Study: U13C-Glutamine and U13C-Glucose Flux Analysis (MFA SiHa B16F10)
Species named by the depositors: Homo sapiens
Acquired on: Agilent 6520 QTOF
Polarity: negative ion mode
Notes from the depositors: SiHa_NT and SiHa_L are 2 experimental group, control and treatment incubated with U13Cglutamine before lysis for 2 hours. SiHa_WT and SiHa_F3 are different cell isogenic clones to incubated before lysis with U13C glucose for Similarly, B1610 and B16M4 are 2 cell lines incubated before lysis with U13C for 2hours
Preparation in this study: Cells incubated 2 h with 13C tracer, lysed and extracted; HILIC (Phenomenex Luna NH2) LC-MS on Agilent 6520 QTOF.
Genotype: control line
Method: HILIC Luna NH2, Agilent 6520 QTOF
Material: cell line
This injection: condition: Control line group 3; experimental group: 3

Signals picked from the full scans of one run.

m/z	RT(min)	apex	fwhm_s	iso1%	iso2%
892.582	4.28	2.5e3	49	-	-
814.542	4.28	2.5e3	11	-	-
816.542	4.28	2.4e3	19	61	70
822.547	4.28	1.8e3	17	-	-
567.213	4.28	1.4e3	46	-	-
849.563	4.28	1.3e3	17	-	-
846.563	4.30	3.1e3	23	-	-
819.540	4.30	2.4e3	24	83	-
874.570	4.30	2.4e3	31	57	-
220.051	4.30	2.4e3	38	-	-
759.557	4.30	1.7e3	10	-	-
146.081	4.30	1.5e3	47	-	-
245.095	4.30	1.4e3	17	-	-
900.568	4.30	1.2e3	25	-	-
842.550	4.32	3.7e3	24	74	96
367.063	4.32	3.4e3	25	-	-
371.157	4.32	1.8e3	15	-	-
913.568	4.32	1.6e3	23	82	-
900.584	4.32	1.1e3	25	-	-
847.562	4.33	3.8e3	6	-	-
893.582	4.33	2.2e3	34	88	95
812.520	4.33	1.9e3	24	-	-
93.035	4.33	1.9e3	65	-	-
387.174	4.33	1.7e3	30	-	-
821.565	4.33	1.6e3	17	-	-
297.245	4.33	1.5e3	4	-	-
911.570	4.35	2.9e3	36	-	-
755.539	4.35	1.3e3	6	-	-
245.135	4.35	1.2e3	9	-	-
850.554	4.37	2.8e3	23	51	48
299.100	4.37	2.7e3	4	-	-
868.571	4.37	2.4e3	85	-	-
122.045	4.37	1.4e3	52	-	-
899.583	4.37	1.2e3	26	-	-
389.131	4.37	1.1e3	18	-	-
304.159	4.38	3.8e3	42	-	-
891.574	4.38	3.7e3	35	-	-
848.571	4.38	2.6e3	22	-	-
213.085	4.38	2.1e3	52	-	-
357.160	4.38	1.9e3	12	-	-
876.575	4.38	1.8e3	9	50	47
297.139	4.38	1.7e3	32	-	-
897.578	4.38	1.6e3	28	-	-
209.072	4.38	1.2e3	30	-	-
229.091	4.38	1.1e3	53	-	-
867.571	4.42	3.7e3	74	-	-
284.124	4.42	1.9e3	6	-	-
208.069	4.42	1.2e3	11	-	-
168.066	4.42	1.2e3	45	-	-
701.574	4.43	1.1e3	8	-	-
898.600	4.45	1.2e3	19	-	-
243.065	4.47	1.4e3	25	-	-
212.081	4.48	2.9e3	22	-	-
483.251	4.48	1.7e3	5	-	-
876.588	4.48	1.1e3	25	-	-
270.147	4.50	1.6e3	26	-	-
214.083	4.50	1.4e3	10	-	-
357.154	4.50	1.4e3	16	-	-
220.055	4.50	1.2e3	22	-	-
601.232	4.50	1.1e3	62	-	-
230.124	4.50	1.1e3	11	-	-
200.081	4.55	1.3e3	39	-	-
568.494	4.57	1.3e3	23	51	-
215.035	4.57	1.2e3	12	-	-
452.144	4.58	1.4e3	81	-	-
912.576	4.58	1.2e3	11	-	-
599.231	4.60	3.9e3	76	54	-
156.064	4.60	1.4e3	31	-	-
146.079	4.60	1.4e3	5	-	-
466.176	4.62	1.8e3	29	-	-
227.082	4.62	1.8e3	12	-	-
365.118	4.62	1.3e3	26	-	-
328.144	4.63	3.7e3	20	-	-
848.595	4.63	2.0e3	6	-	-
479.174	4.63	1.5e3	68	-	-
271.227	4.65	2.1e3	30	-	-
318.156	4.65	1.8e3	7	-	-
872.583	4.65	1.6e3	40	-	-
138.019	4.65	1.6e3	24	-	-
470.226	4.68	3.8e3	49	15	-
304.153	4.68	2.0e3	8	-	-
428.177	4.68	1.6e3	36	-	-
781.568	4.68	1.2e3	20	-	-
256.137	4.68	1.2e3	8	-	-
875.588	4.68	1.2e3	15	-	-
256.133	4.70	1.1e3	17	-	-
387.168	4.72	3.0e3	25	-	-
346.146	4.72	1.1e3	7	-	-
436.166	4.73	2.7e3	84	-	-
235.182	4.73	1.4e3	9	-	-
388.815	4.73	1.3e3	67	-	-
349.151	4.75	3.5e3	37	-	-
198.074	4.75	3.1e3	67	-	-
318.144	4.75	2.1e3	5	-	-
286.102	4.77	1.5e3	45	-	-
352.855	4.77	1.1e3	61	-	-
310.130	4.78	3.3e3	22	-	-
873.601	4.78	2.6e3	6	-	-
359.119	4.78	1.7e3	24	-	-
850.583	4.78	1.2e3	39	-	-
821.585	4.78	1.2e3	19	-	-
848.610	4.80	3.4e3	25	-	-
177.042	4.80	1.2e3	49	-	-
442.172	4.83	3.6e3	89	-	-
896.615	4.83	2.0e3	36	-	-
272.104	4.83	1.9e3	46	-	-
338.037	4.83	1.7e3	45	-	-
254.127	4.83	1.1e3	19	-	-
873.611	4.85	3.0e3	28	-	-
345.131	4.85	2.1e3	25	-	-
319.118	4.87	1.4e3	17	-	-
208.069	4.87	1.4e3	18	-	-
205.159	4.87	1.1e3	33	-	-
518.227	4.88	3.0e3	50	-	-
874.604	4.88	1.8e3	17	-	-
476.174	4.88	1.5e3	29	-	-
897.613	4.88	1.2e3	38	74	-
417.073	4.90	2.6e3	7	-	-
594.508	4.90	1.8e3	21	40	-
874.612	4.90	1.8e3	31	-	-
534.484	4.92	1.1e3	11	-	-
895.613	4.93	3.4e3	36	-	-
287.104	4.93	2.0e3	57	-	-
335.126	4.93	2.0e3	13	-	-
389.306	4.93	1.8e3	77	-	-
328.134	4.95	2.7e3	4	-	-
235.180	4.95	2.0e3	80	-	-
352.153	4.97	2.1e3	26	-	-
794.553	4.97	1.4e3	38	58	-
466.173	4.98	1.8e3	28	-	-
789.536	4.98	1.6e3	44	-	-
869.588	4.98	1.4e3	109	-	-
103.055	5.00	1.7e3	34	-	-
793.553	5.03	2.7e3	51	-	-
284.267	5.03	1.9e3	47	-	-
301.145	5.03	1.7e3	10	-	-
821.576	5.03	1.1e3	16	-	-
346.143	5.05	1.2e3	21	-	-
934.629	5.07	2.1e3	28	-	-
357.142	5.07	1.4e3	14	-	-
336.125	5.07	1.3e3	40	-	-
742.537	5.07	1.1e3	38	-	-
373.129	5.08	2.5e3	18	-	-
766.526	5.08	2.0e3	63	54	-
130.192	5.08	1.7e3	29	-	-
879.591	5.08	1.3e3	36	-	-
173.117	5.08	1.1e3	37	-	-
376.143	5.10	3.5e3	45	33	-
472.179	5.10	1.2e3	26	-	-
220.054	5.10	1.1e3	8	-	-
391.148	5.12	1.3e3	22	-	-
534.490	5.12	1.2e3	8	-	-
818.567	5.13	3.7e3	62	-	-
738.508	5.13	3.2e3	36	-	-
315.142	5.13	2.5e3	24	-	-
407.157	5.13	2.3e3	86	-	-
509.185	5.13	1.7e3	34	-	-
388.164	5.13	1.6e3	45	-	-
421.173	5.13	1.3e3	29	-	-
935.631	5.13	1.2e3	26	-	-
100.038	5.13	1.1e3	53	-	-
921.633	5.15	1.9e3	39	74	-
429.161	5.15	1.8e3	30	-	-
142.066	5.15	1.6e3	33	-	-
159.097	5.15	1.4e3	28	-	-
391.154	5.15	1.3e3	11	-	-
253.118	5.15	1.1e3	10	-	-
849.588	5.15	1.1e3	15	-	-
328.116	5.17	2.9e3	14	-	-
284.117	5.17	2.4e3	69	-	-
324.110	5.17	2.4e3	50	-	-
230.137	5.17	1.8e3	45	-	-
289.099	5.18	3.0e3	26	-	-
335.124	5.18	3.0e3	34	-	-
246.075	5.18	2.2e3	47	-	-
820.571	5.18	1.3e3	41	-	-
146.065	5.18	1.1e3	9	-	-
342.140	5.20	3.3e3	32	-	-
282.106	5.20	1.1e3	37	-	-
233.092	5.22	2.5e3	40	-	-
960.644	5.22	1.6e3	30	-	-
177.044	5.22	1.2e3	16	-	-
143.107	5.23	3.4e3	49	-	-
498.288	5.23	3.2e3	45	36	-
383.146	5.23	2.6e3	35	21	-
716.517	5.23	2.5e3	44	39	-
245.127	5.23	1.9e3	37	-	-
875.585	5.23	1.5e3	20	-	-
487.177	5.23	1.5e3	14	-	-
844.573	5.23	1.2e3	23	-	-
310.124	5.25	3.5e3	38	-	-
212.072	5.25	1.9e3	36	-	-
345.106	5.25	1.7e3	7	-	-
843.585	5.25	1.3e3	10	-	-
535.222	5.25	1.2e3	12	-	-
466.175	5.25	1.2e3	12	-	-
275.103	5.25	1.1e3	28	-	-
386.818	5.25	1.1e3	88	-	-
557.239	5.27	1.5e3	41	-	-
750.539	5.27	1.1e3	33	-	-
